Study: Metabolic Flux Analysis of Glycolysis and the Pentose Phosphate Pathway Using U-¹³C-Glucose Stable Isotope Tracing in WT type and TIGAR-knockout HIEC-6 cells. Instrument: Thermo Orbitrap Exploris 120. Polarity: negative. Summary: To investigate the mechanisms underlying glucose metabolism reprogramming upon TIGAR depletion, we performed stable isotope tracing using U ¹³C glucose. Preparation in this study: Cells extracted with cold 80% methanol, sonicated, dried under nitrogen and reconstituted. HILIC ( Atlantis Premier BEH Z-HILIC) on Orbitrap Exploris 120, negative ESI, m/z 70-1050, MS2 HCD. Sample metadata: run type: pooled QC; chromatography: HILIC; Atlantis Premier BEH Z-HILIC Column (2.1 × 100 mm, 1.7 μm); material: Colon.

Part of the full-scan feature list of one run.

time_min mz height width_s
0.03 78.9590 3.1e4 2
0.03 92.0128 4.3e4 2
0.04 80.0016 1.4e5 3
0.04 118.0158 1.0e5 6
0.04 108.0316 4.5e4 7
0.04 85.0295 4.2e4 5
0.04 76.9700 4.0e4 6
0.05 128.0353 8.0e4 11
0.05 112.0153 6.4e4 4
0.05 92.0254 3.3e4 3
0.06 109.0156 6.5e4 2
0.06 87.0451 4.4e4 3
0.06 118.9269 2.4e5 4
0.06 111.0201 4.3e4 3
0.07 119.0170 1.1e5 6
0.07 74.0247 3.7e4 4
0.08 96.0204 1.3e5 3
0.08 98.9493 7.4e4 2
0.08 98.0248 6.3e4 9
0.08 112.9225 5.5e4 5
0.08 88.0404 5.4e4 3
0.08 134.0109 4.5e4 6
0.08 116.0718 4.4e4 2
0.09 85.0043 2.5e5 5
0.09 80.0016 1.5e5 2
0.09 116.9724 3.5e4 9
0.09 94.9806 8.2e4 3
0.11 118.9269 2.3e5 10
0.11 92.0254 3.8e4 6
0.12 109.0156 8.0e4 4
0.12 116.0717 4.7e4 2
0.12 112.9993 4.0e4 9
0.13 88.0404 5.0e4 6
0.13 87.0451 4.0e4 3
0.14 112.0153 6.7e4 5
0.14 112.9225 5.3e4 8
0.15 92.9280 5.8e4 11
0.15 120.0337 2.6e4 8
0.15 99.9258 1.7e5 4
0.15 84.9906 1.6e5 3
0.15 145.0268 1.1e5 15
0.15 114.9493 8.7e4 3
0.15 94.9806 8.4e4 3
0.16 96.0203 1.4e5 7
0.16 104.0129 9.0e4 10
0.16 83.0251 7.7e4 5
0.16 116.9353 5.7e4 6
0.16 116.0718 4.4e4 3
0.16 94.9251 4.3e4 16
0.16 116.9368 3.1e4 7
0.17 134.0472 1.7e5 7
0.17 116.9229 5.5e4 3
0.20 84.9906 1.5e5 4
0.20 121.0156 1.4e5 12
0.20 119.0236 7.7e4 12
0.20 134.8880 2.1e4 9
0.20 74.0247 3.9e4 19
0.20 126.0309 3.1e4 7
0.21 116.0718 4.2e4 3
0.22 112.0517 2.0e5 12
0.22 134.0472 1.6e5 4
0.23 99.9258 1.6e5 2
0.23 89.0244 1.0e5 6
0.23 92.9280 6.2e4 10
0.23 119.9470 8.2e4 3
0.23 83.0250 6.8e4 3
0.23 121.9440 3.2e4 8
0.24 85.0043 2.1e5 4
0.24 104.0128 8.7e4 4
0.24 114.9494 8.3e4 3
0.24 120.0205 4.5e4 16
0.24 96.0091 3.8e4 4
0.25 92.0128 5.6e4 14
0.25 116.0718 4.6e4 4
0.26 99.9258 1.7e5 3
0.26 96.0203 1.6e5 7
0.26 135.0429 1.5e5 2
0.26 109.0156 8.5e4 10
0.26 98.9494 6.7e4 3
0.26 116.9231 5.7e4 6
0.26 112.9993 4.8e4 7
0.26 87.0451 4.3e4 8
0.26 134.8891 2.1e4 5
0.26 119.9470 8.5e4 6
0.26 108.0316 5.1e4 11
0.27 84.9907 1.5e5 4
0.27 112.0153 7.6e4 9
0.29 85.0043 2.2e5 5
0.29 89.0244 1.1e5 3
0.30 118.0159 1.2e5 4
0.31 141.9238 1.5e5 5
0.31 83.0251 7.1e4 4
0.32 94.9806 8.5e4 4
0.32 116.0718 4.9e4 6
0.32 94.9251 3.6e4 4
0.32 98.0248 6.3e4 10
0.33 84.9906 1.4e5 2
0.33 114.9493 1.1e5 3
0.34 96.0203 1.7e5 5
0.34 88.0404 5.1e4 12
0.34 126.9051 4.7e4 13
0.35 91.0220 9.1e4 1
0.35 80.9168 7.4e4 2
0.35 122.0346 3.4e4 20
0.35 99.9258 2.4e5 7
0.35 80.0016 1.9e5 2
0.35 114.9493 1.2e5 3
0.35 112.0153 9.0e4 5
0.35 78.9189 7.6e4 3
0.35 92.0128 6.1e4 5
0.35 74.9908 4.7e4 5
0.35 134.8893 4.0e4 5
0.35 134.8880 3.2e4 7
0.36 135.0424 1.9e5 3
0.36 118.0159 1.4e5 3
0.36 136.0265 8.4e4 27
0.36 134.0109 6.8e4 11
0.36 108.0316 6.6e4 6
0.36 112.9225 5.8e4 13
0.36 112.9993 5.4e4 6
0.36 120.0205 5.2e4 5
0.36 106.0285 4.6e4 29
0.37 121.0156 1.8e5 5
0.37 141.9238 1.5e5 4
0.37 109.0156 1.1e5 11
0.37 104.0129 1.1e5 8
0.37 144.0316 1.0e5 28
0.37 79.0176 6.1e4 24
0.37 84.9908 1.7e5 2
0.37 111.0200 4.6e4 11
0.37 90.0097 4.6e4 18
0.38 89.0244 1.2e5 3
0.38 114.9494 1.0e5 3
0.38 91.0299 3.1e4 2
0.38 116.0255 2.8e4 5
0.39 143.1077 1.0e5 2
0.39 120.0209 4.1e4 2
0.40 158.0611 1.2e5 2
0.40 134.9014 2.6e4 25
0.40 128.0718 2.1e4 2
0.40 149.0608 1.5e5 3
0.40 89.0244 1.1e5 3
0.40 147.0454 6.3e4 2
0.40 116.0718 4.5e4 5
0.40 79.0301 4.3e4 2
0.40 125.0357 2.3e4 2
0.41 111.0200 1.5e5 1
0.41 112.9856 1.5e5 7
0.41 128.0353 8.0e4 9
0.41 88.0404 5.1e4 5
0.41 157.0869 5.0e4 3
0.41 111.0816 3.2e4 3
0.42 112.0517 2.0e5 3
0.42 119.0170 1.0e5 6
0.42 146.0248 5.6e4 3
0.42 99.0451 4.9e4 4
0.42 95.0502 4.3e4 3
0.42 150.0019 1.5e5 2
0.42 118.0159 1.3e5 3
0.42 118.0299 8.7e4 2
0.42 125.0972 4.9e4 2
0.42 113.0608 4.2e4 3
0.42 137.0608 3.6e4 3
0.42 154.0635 2.7e4 3
0.42 109.0297 2.6e4 3
0.42 125.0607 2.4e4 4
0.42 93.0345 2.2e4 3
0.42 141.0556 1.9e4 3
0.43 136.0166 2.5e5 2
0.43 128.9969 8.8e4 1
0.43 143.0714 6.0e4 3
0.43 97.0659 5.3e4 3
0.43 97.0295 2.5e4 3
0.43 92.9958 2.4e4 2
0.43 109.0408 2.0e4 3
0.44 80.0017 1.6e5 3
0.44 139.0230 1.4e5 2
0.44 87.0451 4.7e4 11
0.44 130.9925 4.3e4 2
0.44 123.0451 3.8e4 2
0.44 108.0218 2.3e4 2
0.45 151.0764 1.0e5 2
0.45 112.0153 8.7e4 4
0.45 112.9993 6.1e4 2
0.45 94.0046 5.9e4 2
0.45 120.0338 3.3e4 2
0.45 150.0561 2.7e4 4
0.46 89.0244 1.2e5 5
0.46 105.9894 1.1e5 1
0.46 94.0299 4.2e4 2
0.46 119.9470 3.6e4 8
0.47 146.9659 2.3e5 4
0.47 108.0454 1.3e5 1
0.47 119.0170 1.1e5 5
0.47 83.0502 8.4e4 1
0.47 112.0404 5.0e4 2
0.47 142.0151 3.2e4 3
0.48 129.0557 1.2e5 7
0.48 93.0094 8.9e4 1
0.48 128.0353 7.2e4 3
0.48 86.0071 3.9e4 2
0.48 127.0400 3.3e4 2
0.48 136.0403 2.1e4 8
0.48 139.0765 2.0e4 3
0.48 99.9258 1.7e5 4
0.48 156.0302 6.3e4 2
0.48 123.0451 5.1e4 3
0.48 111.0200 4.8e4 7
0.48 118.0411 2.4e4 2
0.49 94.9806 7.9e4 8
0.49 87.0451 5.2e4 7
0.50 109.0296 1.5e5 2
0.50 129.0557 1.3e5 3
0.50 98.0248 8.0e4 2
0.50 151.0401 6.7e4 2
0.51 112.0517 2.0e5 11
0.51 134.0472 1.7e5 3
0.51 112.9993 7.0e4 8
0.51 88.0404 5.5e4 11
0.51 134.0346 3.3e4 70
0.51 147.0423 1.9e4 50
0.51 135.0424 2.5e5 6
0.51 96.0203 2.5e5 11
0.51 80.0016 2.3e5 6
0.51 121.0156 2.0e5 6
0.51 118.0159 1.7e5 15
0.51 145.0268 1.7e5 22
0.51 117.0207 1.6e5 34
0.51 104.0128 1.4e5 3
0.51 144.0316 1.3e5 19
0.51 109.0156 1.2e5 3
0.51 112.0153 1.1e5 3
0.51 136.0265 9.9e4 57
0.51 108.0316 8.0e4 10
0.51 79.0176 8.0e4 13
0.51 92.0128 7.8e4 5
0.51 134.0109 7.7e4 9
0.51 83.0251 6.8e4 11
0.51 82.0285 5.5e4 15
0.51 92.0254 5.3e4 5
0.51 106.0285 4.7e4 29
0.51 137.0105 3.1e4 30
0.51 131.0237 2.8e4 18
0.51 82.0172 2.2e4 5
0.51 111.0313 2.0e4 78
0.51 156.0190 2.0e4 10
0.52 144.1110 8.1e4 1
0.52 123.0186 6.1e4 64
0.52 107.0237 5.1e4 70
0.52 122.0347 4.3e4 5
0.52 145.0394 3.5e4 44
0.52 124.0405 2.4e4 3
0.52 159.0564 2.3e4 2
0.53 99.9258 1.6e5 7
0.53 112.9856 1.5e5 2
0.53 141.9238 1.4e5 3
0.53 89.0244 1.1e5 4
0.53 122.0611 7.5e4 2
0.53 121.0407 7.5e4 2
0.53 112.9225 6.2e4 13
0.53 116.0718 5.1e4 8
0.53 79.0001 3.7e4 2
0.53 147.0815 3.4e4 3
0.53 70.9939 2.7e4 1
0.54 121.0156 1.7e5 7
0.54 112.0153 9.1e4 6
0.54 120.0205 6.2e4 14
0.54 74.0247 4.0e4 12
0.54 103.0176 2.9e4 34
0.54 134.8892 2.7e4 8
0.55 128.0353 8.9e4 10
0.55 85.0295 7.9e4 16
0.55 134.0109 6.6e4 2
0.55 106.0411 2.4e4 3
0.55 98.9557 2.3e4 2
0.56 144.9918 9.6e4 2
0.56 108.0455 8.4e4 2
0.56 97.0117 4.6e4 1
0.56 151.0764 3.8e4 1
0.56 125.0972 2.0e4 2
0.56 123.9020 1.0e5 2
0.56 130.0874 1.0e5 19
0.56 149.0608 9.8e4 2
0.56 132.8679 5.3e4 4
0.56 125.9001 4.9e4 2
0.56 134.8651 3.7e4 3
0.56 126.0309 3.5e4 32
0.56 153.0920 3.1e4 2
0.56 103.9567 2.4e4 3
0.57 96.0204 1.4e5 4
0.57 100.9336 6.1e4 6
0.57 144.0455 4.5e4 3
0.58 78.9590 3.8e4 34
0.58 90.0097 3.6e4 2
0.58 143.9156 2.9e4 15
0.59 85.0043 2.2e5 8
0.59 83.0251 7.5e4 6
0.59 151.0402 4.4e4 6
0.61 104.0129 9.7e4 7
0.61 92.0128 6.6e4 12
0.61 116.9229 5.1e4 6
0.61 69.9991 3.0e4 3
0.62 99.9258 1.7e5 2
0.62 141.9238 1.4e5 4
0.62 116.0718 5.4e4 8
0.62 154.9474 2.0e4 63
0.62 111.0200 5.0e4 4
0.62 87.0451 3.6e4 4
0.63 95.0251 1.6e5 2
0.63 125.0357 3.3e4 6
0.64 109.0156 9.8e4 2
0.64 74.0247 3.7e4 3
0.64 120.0337 3.3e4 13
0.64 137.0105 3.1e4 42
0.64 85.0043 2.6e5 4
0.64 112.0518 1.9e5 3
0.64 80.0016 1.8e5 10
0.64 84.9906 1.6e5 2
0.64 112.0153 8.8e4 4
0.64 134.0109 6.1e4 14
0.64 79.0176 5.4e4 5
0.64 90.0097 4.2e4 8
0.64 96.0091 3.9e4 8
0.65 108.0316 6.1e4 7
0.66 121.0156 1.6e5 2
0.66 111.0200 4.4e4 2
0.67 84.9906 1.6e5 7
0.67 141.9238 1.5e5 3
0.67 137.8918 1.0e5 3
0.67 122.0346 3.4e4 9
0.67 139.0765 2.3e4 4
0.68 99.9258 1.8e5 6
0.68 130.0876 8.0e4 3
0.68 94.9806 7.5e4 3
0.68 134.8881 2.1e4 8
0.69 143.1077 1.3e5 13
0.69 114.9493 1.1e5 12
0.69 103.0176 2.0e4 2
0.70 101.0608 2.6e5 5
0.70 134.8988 4.1e4 2
0.70 121.0156 1.6e5 5
0.70 145.0268 1.3e5 24
0.70 109.0156 9.9e4 7
0.70 112.9993 6.3e4 8
0.70 98.0248 5.1e4 2
0.70 80.9168 4.5e4 4
0.71 85.0043 2.2e5 6
0.71 89.0244 1.1e5 6
0.72 118.0160 1.1e5 2
0.72 98.9490 7.2e4 7
0.72 78.9189 4.2e4 10
0.72 127.0764 3.9e4 5
0.72 156.9210 3.4e4 30
0.73 98.0248 5.1e4 5
0.73 79.0177 4.6e4 3
0.73 85.0295 4.4e4 10
0.73 124.0405 3.4e4 6
0.74 116.9230 5.2e4 4
0.74 90.0097 4.3e4 2
0.75 119.0170 1.0e5 15
0.76 83.0251 7.5e4 5
0.76 118.9327 6.5e4 19
0.76 74.0247 3.7e4 7
0.76 127.0764 4.7e4 5
0.77 80.0016 1.8e5 5
0.77 123.9020 6.1e4 7
0.78 137.0244 1.6e5 4
0.78 116.9231 6.2e4 19
0.78 93.0346 3.0e4 5
0.78 134.8880 2.0e4 21
0.78 98.9490 6.6e4 1
0.78 133.0659 5.0e4 3
0.78 116.0718 4.8e4 4
0.79 94.9806 7.5e4 10
0.80 134.0472 1.6e5 4
0.81 109.0156 1.0e5 4
0.81 98.9491 7.5e4 3
0.81 120.0205 5.3e4 14
0.81 85.0295 5.2e4 5
0.81 96.0091 4.0e4 16
0.81 85.0043 2.2e5 7
0.81 96.0203 2.0e5 7
0.81 99.9258 1.6e5 2
0.81 121.0156 1.6e5 7
0.81 118.0159 1.3e5 5
0.81 119.0170 9.8e4 4
0.81 134.0109 6.0e4 3
0.81 108.0316 5.9e4 17
0.81 88.0404 5.6e4 15
0.81 90.0098 4.4e4 12
0.82 111.0200 2.1e5 2
0.82 80.0016 1.8e5 8
0.82 119.9470 6.6e4 17
0.82 79.0176 5.5e4 8
0.83 89.0244 1.0e5 9
0.83 85.0295 5.7e4 4
0.84 144.0316 9.6e4 5
0.84 130.0591 7.7e4 5
0.84 128.0353 7.7e4 18
0.84 87.0451 4.8e4 17
